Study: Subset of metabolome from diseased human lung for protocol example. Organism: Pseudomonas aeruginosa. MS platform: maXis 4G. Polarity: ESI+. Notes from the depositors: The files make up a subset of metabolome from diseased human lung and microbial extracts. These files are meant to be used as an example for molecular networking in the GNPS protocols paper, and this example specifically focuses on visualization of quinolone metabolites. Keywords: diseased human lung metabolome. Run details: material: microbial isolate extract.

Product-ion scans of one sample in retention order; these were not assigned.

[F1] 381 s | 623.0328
623.0329;100
558.0162;37
541.0073;12
540.0063;84
477.9888;42
475.9950;18
457.9852;20
455.9908;46
415.9727;21
413.9774;25
393.9701;39
373.9637;10
353.9543;16
351.9588;17
333.9509;10
331.9528;17
329.9586;10
292.9249;9
290.9284;14
289.9443;27
287.9465;14
274.9340;11

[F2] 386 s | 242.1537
242.1534;100
240.1402;17
211.0954;8
210.0931;9
198.0898;12
186.0892;8
185.0822;28
184.0753;44
172.0766;16
168.0802;6
159.0695;21
158.0614;6

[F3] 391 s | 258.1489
258.1488;100
256.1393;5
212.1059;8
199.0971;12
198.0914;22
184.0755;16
183.0703;14
177.0466;6
175.0644;5
172.0821;7
171.0645;8
162.0565;9
160.0748;6
159.0663;9
158.0604;7
132.0444;8

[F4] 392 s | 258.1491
258.1482;100
212.1065;6
199.0934;4
198.0918;27
186.0540;6
185.0798;6
184.0764;18
183.0684;8
175.0603;5
172.0798;4
162.0536;6
160.0716;5
159.0660;15
158.0611;3
130.0636;3

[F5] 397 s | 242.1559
242.1555;100
199.0973;1
198.0912;5
187.0921;1
186.0900;9
185.0833;41
184.0770;68
183.0682;1
173.0817;3
172.0762;15
170.0605;1
169.0844;1
168.0810;13
167.0726;1
160.0735;3
159.0686;46
158.0603;2
156.0799;1
130.0656;2

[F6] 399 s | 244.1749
244.1736;100
242.1543;17
200.1062;1
188.1046;1
186.0907;5
185.0822;7
184.0761;11
177.0421;1
174.0881;3
173.0823;23
172.0772;51
168.0804;1
161.0756;2
160.0730;30
159.0709;54
158.0602;6
146.0604;3
145.0516;1
132.0806;1
131.0702;1
130.0654;9
120.0438;1

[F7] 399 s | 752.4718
511.3164;2
510.3165;12
509.3134;37
507.3025;2
506.8032;3
506.2991;2
394.2315;2
307.1824;2
284.1626;7
268.1571;3
267.1546;18
266.1513;100
265.1391;3
264.1357;3
244.1696;2

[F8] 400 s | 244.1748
244.1740;100
242.1541;7
187.0938;1
186.0912;6
185.0816;2
184.0760;4
177.0416;1
174.0885;3
173.0826;26
172.0776;53
161.0760;2
160.0733;35
160.0393;1
159.0711;54
158.0606;7
146.0600;4
145.0522;1
144.0439;1
132.0805;2
131.0699;1
130.0657;11
120.0452;3

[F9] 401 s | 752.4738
511.3215;2
510.3161;13
509.3152;35
394.2273;2
393.7251;2
385.2327;2
384.7245;2
307.1797;2
284.1622;8
268.1593;2
267.1554;17
266.1516;100
264.1310;3

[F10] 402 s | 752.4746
511.3189;4
510.3156;9
509.3125;31
507.2990;5
506.8100;3
506.3065;4
394.2338;2
393.7234;4
284.1609;7
268.1556;2
267.1576;15
266.1517;100

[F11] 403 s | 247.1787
247.1792;1
245.1741;100
244.1700;9
174.0845;2
173.0799;8
172.0761;5
161.0751;3
160.0717;28
159.0681;17
131.0683;1

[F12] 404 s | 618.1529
558.0107;47
540.0011;100
477.9885;74
475.9950;38
455.9880;28
415.9733;30
393.9712;45
331.9513;38

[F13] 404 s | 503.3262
262.1707;1
261.1683;13
260.1651;73
246.1767;2
245.1737;21
244.1704;100
242.1542;2
159.0678;2

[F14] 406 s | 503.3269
262.1703;1
261.1680;11
260.1654;74
246.1743;2
245.1733;18
244.1707;100
242.1540;1
162.0546;1
159.0684;2

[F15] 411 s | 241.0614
214.1187;1
198.0912;1
186.0903;2
185.0814;4
184.0758;8
177.0442;2
174.0926;1
173.0836;7
172.0760;31
168.0808;1
160.0760;5
159.0685;100
158.0582;4
131.0708;1
130.0652;4
118.0653;1

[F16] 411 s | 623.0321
623.0298;100
558.0131;37
541.0105;16
540.0076;81
477.9888;57
475.9932;42
457.9849;18
455.9890;28
415.9723;11
413.9784;17
393.9693;39
373.9631;9
351.9559;18
336.9435;9
331.9579;16
329.9576;9
291.9384;9
289.9417;16
287.9471;11
269.9937;10
247.9356;12
125.9914;11

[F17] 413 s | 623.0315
623.0332;100
558.0137;31
541.0085;12
540.0060;83
477.9875;49
475.9956;28
457.9803;12
455.9852;27
416.9648;12
415.9730;15
413.9760;29
393.9710;32
373.9623;10
351.9607;22
349.9680;14
333.9526;11
331.9557;22
329.9606;10
292.9240;11
291.9417;11
289.9425;11
269.9399;15

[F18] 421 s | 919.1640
789.9868;32
644.0101;17
299.1443;25
298.1417;100

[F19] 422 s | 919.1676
789.9852;36
298.1398;100

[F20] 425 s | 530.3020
530.2997;5
274.1790;4
272.9610;2
272.1927;3
272.1669;3
271.1899;27
270.1860;100
269.1741;3
268.1709;2
260.1644;6
259.1890;5
258.1862;12
172.0760;2
159.0689;2

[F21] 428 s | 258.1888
258.1883;100
256.1700;10
200.1057;1
189.0776;2
188.0711;8
186.0908;4
185.0827;3
184.0761;4
176.0683;4
175.0639;48
174.0878;1
173.0821;9
172.0764;33
168.0808;1
162.0550;1
160.0731;10
159.0694;49
158.0598;2
147.0680;6
146.0603;6
133.0519;1
130.0656;3

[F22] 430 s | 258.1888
258.1881;100
256.1700;5
202.0859;1
200.1073;1
189.0773;2
188.0710;7
186.0913;3
185.0832;1
184.0759;3
176.0680;3
175.0638;40
174.0873;1
173.0827;6
172.0765;30
162.0545;1
161.0769;1
160.0732;8
159.0692;50
158.0604;2
147.0679;5
146.0603;5
130.0653;3

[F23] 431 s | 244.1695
244.1702;100
174.0895;4
172.0776;7
160.0725;8
159.0677;47

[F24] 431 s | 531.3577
276.1864;1
275.1833;14
274.1808;100
272.1904;1
271.1908;5
270.1853;15
260.1639;5
259.1889;9
258.1853;45
257.1731;1
256.1713;5
172.0759;2
162.0533;2
159.0683;2

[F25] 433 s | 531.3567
275.1837;12
274.1806;100
272.1920;1
271.1871;6
270.1847;21
269.1754;1
260.1649;3
259.1874;10
258.1854;48
256.1696;3
172.0754;2
159.0683;2

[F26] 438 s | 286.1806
286.1796;100
284.1642;6
212.1077;6
198.0903;6
185.0793;7
184.0744;14
175.0589;10
172.0755;13
162.0541;6
159.0685;16
158.0616;21

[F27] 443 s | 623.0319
623.0302;100
558.0154;39
540.0042;68
477.9881;23
475.9954;31
457.9875;12
455.9847;26
415.9771;8
413.9767;21
411.9857;10
393.9679;30
373.9621;12
351.9606;17
350.9623;9
333.9526;12
331.9535;12
311.9451;10
290.9282;10
289.9452;16
287.9480;8
269.9387;16
245.9362;8

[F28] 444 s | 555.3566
294.1845;4
288.1917;4
287.1833;23
286.1802;100
285.2031;7
284.1995;18
271.1869;30
270.1850;92
268.1694;16
226.1215;3
198.0888;5
172.0758;3

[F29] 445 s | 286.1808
286.1807;100
284.2008;28
240.1377;3
226.1216;3
212.1080;3
199.0970;5
198.0917;22
188.0710;3
186.0563;4
185.0822;5
184.0757;18
183.0669;3
176.0676;2
174.0544;3
173.0820;2
172.0761;9
162.0551;3
160.0728;4
159.0681;30
158.0600;6
144.0430;3
132.0436;2

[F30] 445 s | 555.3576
288.1849;3
287.1827;24
286.1802;100
285.2038;3
284.2011;25
272.1902;5
271.1878;23
270.1854;99
268.1697;9
260.1690;3
173.0788;2
172.0762;2
162.0539;4
160.0717;2
159.0683;3

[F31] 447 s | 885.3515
885.3524;22
883.3531;5
619.1945;5
618.1867;10
617.1804;44
616.1754;100
615.1714;4
614.1810;7
558.1726;3
557.1680;6

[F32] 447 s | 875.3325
875.3278;9
635.1917;4
618.1854;9
617.1789;46
616.1763;100
616.1138;5
615.1890;7
614.1768;10
557.1594;3

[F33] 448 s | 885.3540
885.3541;20
883.3453;4
635.1859;1
634.1896;1
619.1843;2
618.1823;9
617.1799;45
616.4144;1
616.1769;100
615.1812;2
614.1823;7
558.1667;3
557.1607;8

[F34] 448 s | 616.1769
616.1768;100
614.1845;5
559.1652;4
558.1655;15
557.1629;48
555.1628;5
543.1403;2
499.1553;3
498.1509;8

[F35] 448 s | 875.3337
875.3317;11
873.3212;1
657.2021;3
634.1865;2
619.1808;1
618.1797;8
617.1811;43
616.1771;100
615.7074;1
615.1868;3
614.1774;8
558.1613;2
557.1629;4

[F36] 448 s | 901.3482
901.3465;38
899.3589;6
897.3134;4
644.0217;3
619.1913;3
618.1794;13
617.1780;49
616.1758;100
615.1903;6
614.1851;6
557.1594;4
270.1854;4

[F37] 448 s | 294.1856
294.1846;100
292.1693;9
211.0966;5
198.0896;4
186.0852;6
185.0822;33
184.0766;61
172.0757;17
168.0811;14
159.0669;15

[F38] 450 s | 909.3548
909.3505;22
650.1640;4
618.1827;9
617.1804;38
616.1772;100
614.1823;7
557.1652;9

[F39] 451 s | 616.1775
616.1772;100
614.1792;8
559.1702;4
558.1655;20
557.1639;53
556.1674;2
555.1641;3
543.1487;2
499.1545;2
498.1496;9
496.1562;1

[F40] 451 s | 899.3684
899.3697;22
897.3069;5
657.1740;4
656.1657;3
634.1765;3
619.1788;2
618.1804;14
617.1784;52
616.1771;100
615.1768;2
614.1809;7
594.1747;3
558.1707;2
557.1606;6
522.1414;2
521.1391;4

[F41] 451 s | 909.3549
909.3527;23
618.1809;11
617.1809;32
616.1756;100
557.1559;5

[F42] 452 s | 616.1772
616.1772;100
614.1820;7
601.1479;1
560.1704;1
559.1667;3
558.1666;26
557.1634;71
556.1674;2
555.1685;6
543.1492;2
500.1550;1
499.1527;2
498.1508;7
496.1503;1
484.1306;1
321.1835;2
320.1831;8

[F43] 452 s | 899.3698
899.3677;28
897.3671;3
897.3137;3
657.1800;2
656.1624;2
634.1871;1
619.1808;1
618.1807;9
617.1796;39
616.1763;100
615.1810;3
614.1810;8
612.1909;1
594.1743;1
557.1628;6
521.1426;2
271.1878;1
270.1843;3

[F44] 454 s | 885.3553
885.3537;18
619.1818;1
618.1812;6
617.1796;39
616.1780;100
615.1837;3
614.1815;6
558.1646;1
557.1617;4

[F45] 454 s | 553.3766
285.2042;15
284.2012;100
273.2043;4
272.2013;28
271.1881;6
270.1855;25
159.0680;2

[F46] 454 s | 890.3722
890.3738;1
888.3708;11
887.3687;23
886.3563;7
634.1813;1
619.1832;4
618.1811;18
617.1793;69
616.1764;100
615.1807;3
559.1685;1
558.1656;3
557.1627;5

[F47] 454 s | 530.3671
530.3658;2
274.2053;2
273.2039;21
272.2011;100
271.1888;15
270.1858;59
260.1642;5
259.1892;2
185.0833;2
184.0774;2
144.0668;2

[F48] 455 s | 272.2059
272.2057;100
270.1875;77
214.1224;2
200.1060;2
199.0976;2
198.0918;5
187.0945;3
186.0907;20
185.0836;36
184.0771;49
183.0676;1
174.0872;2
173.0824;21
172.0775;51
169.0836;2
168.0814;8
161.0768;2
160.0732;23
159.0705;53
158.0601;4
146.0605;2
130.0653;4

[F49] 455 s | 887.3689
887.3691;13
885.3540;11
619.1845;1
618.1821;8
617.1802;37
616.1784;100
615.1829;3
614.1820;4
558.1646;1
557.1636;4

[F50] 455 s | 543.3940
274.2076;7
273.2053;80
272.7420;9
272.2042;100
271.1892;29
270.7238;1
270.1866;93
185.0827;1
172.0765;1
159.0680;3

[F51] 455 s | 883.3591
634.1861;1
618.1835;3
617.1796;23
616.1780;100
615.1846;3
614.1817;9
558.1627;1
557.1616;4

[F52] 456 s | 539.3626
273.2046;8
272.7417;2
272.2030;98
271.1891;19
270.7246;2
270.1873;100
185.0834;2
184.0762;1
159.0678;1

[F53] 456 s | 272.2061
272.2061;100
270.1872;70
228.1387;1
214.1234;2
200.1061;2
199.0975;1
198.0918;3
187.0944;2
186.0910;16
185.0832;27
184.0769;40
174.0876;2
173.0826;21
172.0777;51
168.0811;5
161.0769;2
160.0733;25
159.0706;53
158.0603;4
146.0599;2
144.0446;1
130.0656;5

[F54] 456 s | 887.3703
887.3690;13
885.3558;7
634.1857;1
619.1865;1
618.1827;7
617.1801;40
616.1782;100
615.1856;2
614.1815;4
558.1680;2
557.1641;4

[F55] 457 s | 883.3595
883.3551;1
634.1853;1
618.1813;2
617.1801;28
616.1774;100
615.1833;4
614.1802;11
558.1687;1
557.1621;5

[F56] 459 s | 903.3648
903.3638;31
901.3694;1
900.3719;3
899.3624;1
634.1891;3
619.1733;1
618.1784;8
617.1786;35
616.1774;100
615.1839;2
614.1814;7
558.1657;2
557.1591;5
498.1526;1

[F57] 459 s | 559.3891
292.1663;1
290.2032;2
289.1995;14
288.1964;85
285.2037;7
284.2008;8
274.2079;3
273.2047;20
272.2015;100
271.1877;8
270.1851;33
159.0679;2

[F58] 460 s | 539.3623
273.2050;6
272.2022;91
271.1894;13
270.1867;100

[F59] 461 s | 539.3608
273.2042;7
272.2021;100
271.1891;10
270.1863;80
185.0834;1

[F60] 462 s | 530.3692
274.2036;4
273.2036;19
272.2015;100
271.1871;7
270.1860;26
260.1633;6
159.0677;1

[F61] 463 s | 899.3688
899.3645;8
897.3262;8
617.1787;20
616.1763;100
615.1833;5
614.1759;15

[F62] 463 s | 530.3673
274.2068;2
273.2043;17
272.2011;100
271.1884;8
270.1850;27
261.1649;1
260.1633;4
184.0748;2

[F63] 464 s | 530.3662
274.2029;1
274.1829;1
273.2051;16
272.2016;100
271.1878;6
270.1852;29
261.1653;1
260.1652;5
258.1904;2
258.1493;1
185.0831;2
172.0781;1
159.0654;1
